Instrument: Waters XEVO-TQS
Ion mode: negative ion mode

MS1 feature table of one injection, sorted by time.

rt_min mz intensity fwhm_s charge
2.22 136.488 2.6e6 11 -
2.22 198.589 2.6e6 21 -
2.22 164.465 2.5e6 18 -
2.22 135.271 2.4e6 16 -
2.22 202.046 2.1e6 13 -
2.22 132.646 1.7e6 34 -
2.26 162.673 1.2e7 13 -
2.26 162.609 1.1e7 16 -
2.26 160.496 6.1e6 21 -
2.26 114.976 4.7e6 29 -
2.26 136.936 4.0e6 16 -
2.26 114.656 3.3e6 32 -
2.26 114.912 3.1e6 53 -
2.26 123.811 2.4e6 21 -
2.30 160.880 1.2e7 18 -
2.30 162.545 1.2e7 16 -
2.30 162.417 1.2e7 13 -
2.30 162.481 1.2e7 16 -
2.30 160.816 1.2e7 18 -
2.30 161.008 1.1e7 21 -
2.30 160.752 1.1e7 21 -
2.30 160.944 1.1e7 21 -
2.30 160.624 1.1e7 18 -
2.30 161.072 1.0e7 18 -
2.30 160.560 1.0e7 18 -
2.30 163.057 9.3e6 18 -
2.30 161.136 8.1e6 18 -
2.30 162.353 7.2e6 13 -
2.30 163.121 7.0e6 13 -
2.30 160.368 6.8e6 21 -
2.30 255.630 6.5e6 21 -
2.30 162.289 6.3e6 16 -
2.30 157.871 5.3e6 11 -
2.30 163.185 4.6e6 11 -
2.30 115.104 4.5e6 18 -
2.30 161.200 4.4e6 21 -
2.30 157.807 4.4e6 18 -
2.30 160.304 3.8e6 24 -
2.30 157.615 3.7e6 13 -
2.30 157.935 3.3e6 11 -
